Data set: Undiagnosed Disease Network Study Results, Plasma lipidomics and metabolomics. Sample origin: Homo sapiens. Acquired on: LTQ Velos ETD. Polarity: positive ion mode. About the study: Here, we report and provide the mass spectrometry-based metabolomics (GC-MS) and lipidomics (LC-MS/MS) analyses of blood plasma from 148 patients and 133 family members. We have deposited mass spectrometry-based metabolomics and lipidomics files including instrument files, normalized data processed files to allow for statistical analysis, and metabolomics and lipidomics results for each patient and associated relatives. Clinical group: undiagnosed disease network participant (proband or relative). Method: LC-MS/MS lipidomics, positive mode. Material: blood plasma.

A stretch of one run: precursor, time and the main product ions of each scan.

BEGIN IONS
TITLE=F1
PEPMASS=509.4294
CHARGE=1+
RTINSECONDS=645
123.0846 3
154.0701 34
356.2383 100
357.2191 4
427.1635 2
449.4393 2
459.4043 3
477.3348 7
478.3470 32
479.4136 2
491.4408 17
492.3528 3
END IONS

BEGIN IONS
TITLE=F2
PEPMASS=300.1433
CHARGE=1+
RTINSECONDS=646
106.8551 7
150.8884 10
159.1964 10
182.1078 9
197.1107 10
198.2532 17
212.0305 7
222.1324 17
237.2868 8
239.1014 27
255.2150 9
268.3123 25
282.3507 87
283.1776 100
END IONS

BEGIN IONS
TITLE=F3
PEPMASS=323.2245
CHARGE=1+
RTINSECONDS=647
165.1425 15
170.9711 16
182.2153 19
187.1383 19
228.9621 15
238.9465 24
240.2371 23
249.2115 18
251.2141 20
253.1139 26
263.3143 32
281.1094 39
305.3076 100
306.1819 23
END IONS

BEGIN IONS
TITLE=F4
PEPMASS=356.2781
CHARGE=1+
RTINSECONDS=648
81.0636 9
98.1369 11
123.0845 99
140.0101 100
154.1876 36
185.2011 9
199.0885 31
228.1385 6
245.3096 13
268.1073 16
311.3056 7
324.1012 7
338.3758 10
339.3260 11
END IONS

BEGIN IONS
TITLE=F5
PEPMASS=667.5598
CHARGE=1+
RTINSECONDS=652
523.9418 20
551.2388 28
582.9280 78
591.4717 20
607.2011 54
608.2471 25
609.3376 100
610.5038 21
632.4393 24
635.4875 63
637.3972 20
639.5219 21
649.4750 59
650.3597 24
END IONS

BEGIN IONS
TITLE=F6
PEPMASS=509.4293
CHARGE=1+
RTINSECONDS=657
123.0367 3
154.0497 23
155.0522 2
356.2410 100
357.3999 4
449.4258 3
478.3245 26
479.4295 2
491.4528 5
492.4754 2
END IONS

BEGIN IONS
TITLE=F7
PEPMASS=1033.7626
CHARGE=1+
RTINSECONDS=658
663.3640 5
685.4055 10
833.3857 4
868.9329 4
915.3177 4
917.3282 5
948.2921 22
949.1520 7
973.5879 8
975.2503 7
989.9443 5
997.5997 100
998.6444 16
1014.8866 4
END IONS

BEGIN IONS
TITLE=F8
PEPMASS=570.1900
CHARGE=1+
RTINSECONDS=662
225.2417 2
317.2215 2
371.1820 24
372.1106 9
373.0295 35
505.0947 4
510.5299 2
512.4282 2
520.2326 8
521.0825 100
537.0450 4
551.4140 6
552.5525 5
553.3622 24
END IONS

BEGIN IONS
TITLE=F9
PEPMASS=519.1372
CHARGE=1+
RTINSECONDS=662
147.0653 25
149.0443 25
262.2523 36
280.2628 37
281.0515 100
299.0605 33
326.9670 30
344.9754 22
415.0363 55
469.4054 38
483.4176 23
500.4834 67
501.4378 27
501.4841 31
END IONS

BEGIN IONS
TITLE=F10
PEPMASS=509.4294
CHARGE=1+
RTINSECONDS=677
123.1218 3
154.0537 30
356.2721 100
357.3420 3
449.3108 3
478.3647 27
491.4217 6
END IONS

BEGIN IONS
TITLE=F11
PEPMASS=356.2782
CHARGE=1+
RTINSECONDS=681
81.1121 5
122.9715 100
140.1306 78
154.0556 30
180.9637 7
185.1285 13
199.1783 27
267.0802 7
267.9740 12
282.1921 5
297.1694 9
299.1338 9
325.2637 13
338.3545 20
END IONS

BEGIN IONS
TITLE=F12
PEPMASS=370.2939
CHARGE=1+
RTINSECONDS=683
81.0844 10
97.9698 7
121.1127 3
123.0399 100
135.0521 5
147.0993 3
154.1054 38
161.1784 3
199.0266 25
243.2266 3
246.8864 3
248.1604 3
339.2720 9
353.0995 2
END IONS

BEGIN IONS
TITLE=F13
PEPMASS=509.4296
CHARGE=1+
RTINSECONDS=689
122.9776 4
154.0383 30
356.1710 100
357.1718 6
478.3126 31
479.3192 3
491.2413 9
END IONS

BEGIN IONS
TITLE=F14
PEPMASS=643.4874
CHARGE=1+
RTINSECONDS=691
202.8458 13
215.1299 16
216.8546 11
219.9982 12
222.1182 14
248.2047 12
254.8741 13
334.7022 11
341.2061 100
390.1075 11
404.8369 11
467.8997 12
531.2452 12
626.4000 18
END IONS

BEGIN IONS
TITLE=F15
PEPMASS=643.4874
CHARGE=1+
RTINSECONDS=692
339.2507 54
341.2683 85
553.4746 30
557.3745 20
558.0642 33
559.2838 32
561.2060 73
569.2442 43
583.3462 60
585.3687 46
597.4590 28
607.2055 71
625.5109 61
626.3347 100
END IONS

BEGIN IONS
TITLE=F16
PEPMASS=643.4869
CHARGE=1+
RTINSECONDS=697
95.9494 57
121.0239 56
139.1770 65
158.0309 66
184.0738 93
215.1284 69
281.2477 58
292.0306 57
317.3332 51
323.8137 51
328.8729 51
341.2063 100
373.1609 56
471.2245 54
END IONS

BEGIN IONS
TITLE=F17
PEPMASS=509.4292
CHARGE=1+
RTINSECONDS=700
123.0713 4
154.0891 29
356.2123 100
357.2771 3
449.2968 3
451.0979 4
478.4007 24
490.8885 2
491.4986 2
END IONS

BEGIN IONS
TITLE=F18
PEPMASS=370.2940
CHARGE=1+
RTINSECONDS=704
98.0653 11
123.0423 93
147.1132 3
154.1125 44
161.1519 3
175.0949 3
199.0487 28
217.1956 9
247.2527 3
259.2788 3
310.3195 3
311.3431 12
339.2394 8
370.2969 100
END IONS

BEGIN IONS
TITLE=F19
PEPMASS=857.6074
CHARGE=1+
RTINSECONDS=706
531.2272 13
741.4384 16
770.4401 19
772.5611 38
775.5132 21
794.4771 15
797.2633 39
798.7720 18
799.4819 25
800.8435 14
801.4877 100
813.8176 10
821.3044 12
839.7729 25
END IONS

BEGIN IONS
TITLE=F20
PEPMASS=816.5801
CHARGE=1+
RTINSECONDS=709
327.1957 36
429.1982 8
541.3462 60
557.2184 37
559.3059 7
651.3720 9
668.7712 6
669.3826 26
687.2863 15
797.4697 2
798.6781 17
799.5004 100
END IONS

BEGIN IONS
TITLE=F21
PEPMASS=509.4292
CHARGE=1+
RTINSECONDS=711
154.1301 14
237.0057 19
237.9750 19
312.0959 3
356.1980 46
459.1158 8
460.0255 100
478.2972 13
491.3961 3
END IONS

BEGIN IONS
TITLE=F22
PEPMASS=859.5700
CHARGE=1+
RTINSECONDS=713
527.2362 23
557.8735 24
722.9591 23
735.6410 25
741.1959 39
761.4489 47
774.3995 56
777.2013 100
799.4187 75
800.2968 20
801.3079 100
823.5742 29
841.3397 70
846.0662 37
END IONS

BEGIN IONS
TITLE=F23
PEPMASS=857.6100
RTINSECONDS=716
429.5125 34
723.4423 46
739.2977 44
741.0966 55
756.8639 38
770.4366 68
772.5491 40
775.3683 39
794.6716 49
797.7027 85
798.6092 52
799.5624 72
838.8799 66
839.5446 100
END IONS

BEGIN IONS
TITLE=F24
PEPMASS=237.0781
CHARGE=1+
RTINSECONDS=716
81.0959 4
104.0708 100
105.0195 23
135.0555 10
138.1273 4
140.0283 5
145.9673 4
159.0920 19
163.9623 16
178.0554 7
180.1291 9
206.9011 3
218.9225 53
222.9168 6
END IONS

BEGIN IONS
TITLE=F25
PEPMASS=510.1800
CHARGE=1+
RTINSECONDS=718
237.0609 16
238.0561 7
239.0493 15
313.1931 3
356.3567 3
460.2762 6
461.0797 100
END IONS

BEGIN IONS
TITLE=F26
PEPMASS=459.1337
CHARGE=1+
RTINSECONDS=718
149.0445 4
163.0602 20
181.0707 2
221.0840 12
237.0789 100
239.0947 2
266.9986 3
281.0506 6
285.0091 3
299.0609 3
355.0690 11
END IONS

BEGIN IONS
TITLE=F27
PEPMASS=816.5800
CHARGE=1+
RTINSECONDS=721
215.0371 3
327.1789 32
429.1677 7
541.2924 53
557.1918 31
559.2769 5
651.2271 6
668.4744 3
669.3572 25
687.3123 15
797.6710 2
799.3580 100
END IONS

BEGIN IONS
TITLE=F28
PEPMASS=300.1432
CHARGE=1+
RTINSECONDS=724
115.0374 17
150.0515 14
208.0871 12
240.2496 22
241.0363 30
242.0846 57
243.2815 14
255.0093 32
258.9086 10
262.9077 13
272.3042 14
280.0729 9
282.2521 20
283.2560 100
END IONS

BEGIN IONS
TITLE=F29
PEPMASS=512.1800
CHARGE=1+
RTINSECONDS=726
154.1404 5
237.1116 7
238.2515 12
239.1131 18
240.1058 5
327.2167 9
357.3496 6
358.2248 7
454.2271 7
462.1334 7
463.0391 100
480.3189 5
494.3922 9
495.3823 47
END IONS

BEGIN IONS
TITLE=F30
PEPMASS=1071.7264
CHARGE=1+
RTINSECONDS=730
541.4253 35
771.3918 32
942.8129 26
955.4686 32
985.9154 37
986.5272 25
989.4619 48
1009.3124 22
1011.9946 22
1013.3226 100
1021.3171 31
1027.1549 25
1035.4572 30
1053.5764 44
END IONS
